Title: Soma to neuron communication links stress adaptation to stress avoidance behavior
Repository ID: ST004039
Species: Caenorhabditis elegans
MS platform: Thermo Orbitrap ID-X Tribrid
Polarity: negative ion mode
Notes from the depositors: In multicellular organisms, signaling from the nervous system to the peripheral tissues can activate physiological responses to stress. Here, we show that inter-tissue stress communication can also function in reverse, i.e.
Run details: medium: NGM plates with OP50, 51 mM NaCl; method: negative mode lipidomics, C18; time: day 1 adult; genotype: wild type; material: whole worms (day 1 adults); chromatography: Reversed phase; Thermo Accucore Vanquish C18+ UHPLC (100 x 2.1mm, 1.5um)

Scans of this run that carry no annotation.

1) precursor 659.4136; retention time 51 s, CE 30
mz <- c(72.9226, 111.1248, 480.8441, 628.3649, 659.4119)
h <- c(9, 10, 8, 8, 100)

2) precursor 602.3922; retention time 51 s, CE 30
mz <- c(117.0042, 119.9236, 194.1916, 325.1174, 602.3895)
h <- c(24, 19, 26, 21, 100)

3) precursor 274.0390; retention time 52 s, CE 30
mz <- c(59.0139, 196.8307, 201.1148, 274.0388)
h <- c(23, 7, 8, 100)

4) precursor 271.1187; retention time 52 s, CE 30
mz <- c(59.0138, 87.0448, 97.0660, 271.1203)
h <- c(86, 27, 36, 100)

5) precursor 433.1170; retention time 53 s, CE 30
mz <- c(59.0139, 78.0891, 101.8884, 284.9745)
h <- c(100, 39, 28, 81)

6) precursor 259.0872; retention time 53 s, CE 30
mz <- c(59.0138, 87.0085, 116.0508)
h <- c(100, 96, 27)

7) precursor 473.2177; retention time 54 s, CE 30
mz <- c(59.0139)
h <- c(100)

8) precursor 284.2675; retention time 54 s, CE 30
mz <- c(59.0138, 87.0091, 128.0392, 202.0265, 284.2679)
h <- c(71, 8, 8, 9, 100)

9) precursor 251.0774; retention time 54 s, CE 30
mz <- c(59.2204, 94.0020, 138.6355, 139.6254, 219.0512)
h <- c(35, 35, 35, 36, 100)

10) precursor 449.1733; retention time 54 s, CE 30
mz <- c(59.0139, 61.0669, 87.0092, 144.1882, 397.7751)
h <- c(100, 55, 96, 43, 45)

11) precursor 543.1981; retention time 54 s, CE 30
mz <- c(59.0140, 61.9886, 87.0087, 134.8994, 143.0568, 339.7795)
h <- c(85, 100, 98, 92, 99, 98)

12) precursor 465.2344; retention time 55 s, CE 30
mz <- c(55.7968, 61.9883, 87.0089, 109.5885, 465.2361)
h <- c(36, 32, 33, 29, 100)

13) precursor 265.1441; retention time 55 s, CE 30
mz <- c(53.0172, 96.9602, 175.7864, 265.1479)
h <- c(3, 12, 3, 100)

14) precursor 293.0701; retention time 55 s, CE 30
mz <- c(193.1596, 221.1542, 236.1060, 249.1875, 293.0702)
h <- c(3, 4, 5, 2, 100)

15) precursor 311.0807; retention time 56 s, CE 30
mz <- c(59.0138, 219.0520, 251.0775, 293.0701)
h <- c(13, 7, 8, 100)

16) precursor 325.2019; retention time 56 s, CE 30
mz <- c(59.0136)
h <- c(100)

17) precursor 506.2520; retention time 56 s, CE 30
mz <- c(61.9884, 153.8838, 291.1982, 309.2091)
h <- c(100, 33, 83, 53)

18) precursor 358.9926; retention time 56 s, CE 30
mz <- c(59.0138, 223.9021, 315.0235, 342.9641, 358.9928)
h <- c(100, 7, 8, 11, 49)

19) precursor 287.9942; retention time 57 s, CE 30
mz <- c(59.0138, 139.0400, 203.9745)
h <- c(100, 6, 8)

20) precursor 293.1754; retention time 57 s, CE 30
mz <- c(193.1604, 220.1459, 221.1544, 236.1042, 237.1435, 249.1856, 293.1761)
h <- c(45, 16, 94, 100, 14, 33, 90)

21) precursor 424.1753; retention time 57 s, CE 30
mz <- c(61.9883, 165.9836, 232.2225)
h <- c(100, 48, 49)

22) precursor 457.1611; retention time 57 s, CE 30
mz <- c(59.0139, 87.0086, 105.0306, 145.0508, 268.1396, 273.1821, 285.0751, 311.7500, 337.1218)
h <- c(70, 57, 36, 100, 27, 29, 29, 26, 33)

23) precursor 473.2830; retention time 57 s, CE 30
mz <- c(59.0138, 473.2829)
h <- c(100, 5)

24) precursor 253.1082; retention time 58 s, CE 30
mz <- c(209.1541, 240.2150)
h <- c(100, 11)

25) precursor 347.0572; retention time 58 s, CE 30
mz <- c(53.2075, 53.4726, 59.0138, 67.6086, 95.6829, 139.6717, 140.4286, 144.2321, 178.0551, 229.0893)
h <- c(11, 11, 100, 13, 11, 12, 12, 11, 13, 13)

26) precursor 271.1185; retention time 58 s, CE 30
mz <- c(53.9423, 59.0138, 87.0088, 227.1295, 253.1106, 271.1205)
h <- c(28, 98, 75, 43, 28, 100)

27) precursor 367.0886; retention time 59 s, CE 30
mz <- c(59.0140, 113.0250, 155.1666, 367.0889)
h <- c(25, 12, 13, 100)

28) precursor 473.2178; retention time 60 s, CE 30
mz <- c(59.0139)
h <- c(100)

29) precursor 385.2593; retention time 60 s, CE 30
mz <- c(57.0348, 59.0140, 288.0873, 353.0383)
h <- c(27, 100, 34, 53)

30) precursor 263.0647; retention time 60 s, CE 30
mz <- c(59.0137, 116.0507, 147.0147, 263.0656)
h <- c(27, 65, 23, 100)
